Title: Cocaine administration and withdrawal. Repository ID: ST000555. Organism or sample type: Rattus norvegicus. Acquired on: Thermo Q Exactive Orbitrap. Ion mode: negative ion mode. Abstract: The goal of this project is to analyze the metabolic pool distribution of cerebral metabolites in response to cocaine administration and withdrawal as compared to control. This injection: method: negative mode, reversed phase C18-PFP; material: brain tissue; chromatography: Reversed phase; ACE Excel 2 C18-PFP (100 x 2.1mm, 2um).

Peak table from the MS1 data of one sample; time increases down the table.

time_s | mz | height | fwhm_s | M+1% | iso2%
36 | 157.0 | 6.1e4 | 2 | - | -
36 | 518.9 | 6.0e4 | 2 | - | -
36 | 280.1 | 4.6e4 | 2 | - | -
36 | 421.0 | 4.6e4 | 2 | - | -
37 | 146.0 | 2.4e6 | 2 | - | -
37 | 333.1 | 2.2e6 | 2 | 12 | 3
37 | 102.0 | 2.6e5 | 2 | - | -
37 | 132.1 | 1.7e5 | 2 | - | -
37 | 469.8 | 1.7e5 | 1 | 14 | -
37 | 128.0 | 1.4e5 | 2 | - | -
37 | 329.0 | 1.3e5 | 2 | - | -
37 | 287.0 | 7.7e4 | 2 | - | -
37 | 399.1 | 6.8e4 | 3 | - | -
37 | 323.0 | 5.5e4 | 2 | - | -
37 | 658.9 | 5.5e4 | 2 | 41 | 24
37 | 281.1 | 5.3e4 | 2 | - | -
37 | 463.9 | 4.8e4 | 1 | - | -
37 | 799.8 | 4.4e4 | 2 | 55 | -
37 | 515.7 | 4.1e4 | 2 | - | -
37 | 193.0 | 4.0e4 | 2 | - | -
37 | 195.1 | 1.7e6 | 2 | 6 | 1
37 | 165.1 | 2.4e5 | 2 | - | -
37 | 218.0 | 1.4e5 | 2 | - | -
37 | 390.9 | 9.5e4 | 2 | 24 | -
38 | 135.1 | 1.8e5 | 2 | - | -
38 | 315.1 | 5.4e4 | 2 | - | -
38 | 606.1 | 5.3e4 | 2 | - | -
38 | 309.1 | 4.4e4 | 2 | - | -
38 | 245.0 | 1.5e5 | 2 | 26 | 13
38 | 236.1 | 9.8e4 | 2 | 17 | -
38 | 183.0 | 4.9e4 | 2 | - | -
38 | 383.0 | 4.5e4 | 3 | - | -
39 | 214.0 | 9.3e5 | 2 | 8 | 2
39 | 89.0 | 7.3e5 | 3 | 7 | -
39 | 124.0 | 5.0e5 | 3 | - | -
39 | 104.0 | 2.4e5 | 2 | - | -
39 | 88.0 | 2.2e5 | 2 | - | -
39 | 131.0 | 6.5e4 | 3 | - | -
39 | 260.9 | 5.4e4 | 3 | - | -
39 | 291.1 | 4.9e4 | 2 | - | -
39 | 313.9 | 4.7e4 | 2 | - | -
39 | 311.1 | 4.6e4 | 2 | 28 | -
39 | 283.0 | 4.4e4 | 4 | - | -
39 | 361.0 | 4.4e4 | 4 | - | -
39 | 404.9 | 4.3e4 | 3 | - | -
39 | 252.1 | 4.1e4 | 4 | - | -
39 | 145.1 | 1.9e5 | 3 | - | -
39 | 305.1 | 1.8e5 | 2 | 22 | 15
39 | 400.9 | 9.2e4 | 2 | - | -
39 | 304.0 | 6.8e4 | 3 | - | -
39 | 284.1 | 6.8e4 | 2 | - | -
39 | 970.0 | 4.0e4 | 2 | - | -
40 | 118.0 | 7.2e5 | 2 | - | -
40 | 298.0 | 2.4e5 | 2 | 18 | -
40 | 393.9 | 1.2e5 | 2 | - | -
40 | 318.1 | 9.9e4 | 2 | 35 | -
40 | 286.0 | 8.3e4 | 2 | - | -
40 | 268.0 | 8.2e4 | 2 | - | -
40 | 269.0 | 5.0e4 | 2 | - | -
40 | 401.9 | 4.9e4 | 2 | - | -
40 | 323.8 | 4.2e4 | 2 | - | -
40 | 381.0 | 4.1e4 | 4 | - | -
40 | 179.0 | 1.7e6 | 2 | 6 | 7
40 | 186.0 | 5.4e5 | 2 | 10 | 6
40 | 366.0 | 3.4e5 | 2 | 24 | 8
40 | 185.1 | 2.6e5 | 2 | - | -
40 | 161.0 | 1.8e5 | 6 | - | -
40 | 101.0 | 1.8e5 | 2 | - | -
40 | 325.0 | 1.7e5 | 2 | 21 | 16
40 | 332.1 | 1.3e5 | 2 | - | -
40 | 117.0 | 1.0e5 | 4 | - | -
40 | 404.0 | 8.8e4 | 2 | - | -
40 | 93.0 | 7.2e4 | 2 | - | -
40 | 435.9 | 7.0e4 | 2 | 45 | -
40 | 143.0 | 6.6e4 | 2 | - | -
40 | 105.1 | 5.3e4 | 2 | - | -
40 | 262.9 | 4.5e4 | 3 | - | -
41 | 358.9 | 2.8e5 | 2 | 21 | -
41 | 119.0 | 2.2e5 | 2 | - | -
41 | 113.0 | 1.5e5 | 2 | - | -
41 | 365.3 | 1.1e5 | 2 | - | -
41 | 397.0 | 7.8e4 | 2 | - | -
41 | 184.1 | 6.8e4 | 2 | - | -
41 | 372.2 | 6.7e4 | 2 | - | -
41 | 279.0 | 5.4e4 | 3 | - | -
41 | 266.9 | 4.8e4 | 5 | - | -
41 | 403.0 | 4.6e4 | 3 | - | -
41 | 164.0 | 2.5e5 | 2 | - | -
41 | 87.0 | 1.7e5 | 2 | - | -
41 | 344.0 | 1.7e5 | 2 | - | -
41 | 351.1 | 1.1e5 | 2 | - | -
41 | 376.1 | 9.6e4 | 2 | - | -
41 | 346.0 | 6.1e4 | 3 | - | -
41 | 353.1 | 5.6e4 | 2 | - | -
41 | 347.0 | 5.0e4 | 3 | - | -
41 | 175.1 | 4.8e4 | 2 | - | -
41 | 369.0 | 4.1e4 | 4 | - | -
41 | 128.0 | 3.6e5 | 2 | - | -
41 | 155.1 | 1.5e5 | 2 | - | -
41 | 308.1 | 1.2e5 | 2 | - | -
